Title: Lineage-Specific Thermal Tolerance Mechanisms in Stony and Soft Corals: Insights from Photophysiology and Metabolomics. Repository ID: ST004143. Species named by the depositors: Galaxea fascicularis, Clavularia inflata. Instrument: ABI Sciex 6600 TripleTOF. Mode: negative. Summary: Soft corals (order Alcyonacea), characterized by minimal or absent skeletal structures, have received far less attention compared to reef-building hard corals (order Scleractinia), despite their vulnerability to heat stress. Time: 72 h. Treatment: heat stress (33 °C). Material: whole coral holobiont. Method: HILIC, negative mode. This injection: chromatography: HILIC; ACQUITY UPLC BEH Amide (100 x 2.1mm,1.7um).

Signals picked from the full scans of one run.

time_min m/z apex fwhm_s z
0.18 239.0592 2.1e3 2 -
0.21 485.1377 2.3e3 3 -
0.23 289.0861 1.0e4 2 1
0.24 317.0819 1.7e3 3 -
0.25 239.0615 2.4e3 13 -
0.29 409.1056 1.3e4 2 -
0.30 472.1016 1.7e3 2 -
0.31 374.8787 1.8e3 11 -
0.32 225.9257 1.9e3 11 -
0.34 213.0548 1.1e4 3 -
0.35 420.0627 7.8e3 3 2
0.35 343.7052 7.5e3 2 -
0.35 476.0747 7.5e3 2 -
0.35 480.0911 4.7e3 2 -
0.35 473.0792 4.5e3 2 -
0.35 516.0520 4.0e3 2 -
0.35 396.9070 3.5e3 3 -
0.35 366.3445 3.3e3 2 -
0.35 331.7194 2.6e3 2 -
0.35 492.0606 2.5e3 2 -
0.35 499.0708 2.2e3 2 -
0.35 279.2317 2.1e3 11 -
0.36 320.3486 3.0e4 3 3
0.36 318.3503 2.8e4 3 -
0.36 374.9704 2.6e4 3 2
0.36 413.8914 2.5e4 4 -
0.36 414.8897 2.5e4 3 -
0.36 373.9714 2.3e4 4 2
0.36 391.9501 2.0e4 3 -
0.36 436.9616 1.9e4 4 -
0.36 355.0255 1.8e4 3 3
0.36 412.8926 1.6e4 3 -
0.36 390.9509 1.5e4 3 2
0.36 415.8893 1.5e4 3 -
0.36 375.9690 1.5e4 3 1
0.36 437.9604 1.5e4 3 -
0.36 392.9482 1.4e4 3 1
0.36 408.9302 1.4e4 3 -
0.36 421.0587 1.3e4 3 2
0.36 435.9634 1.3e4 3 -
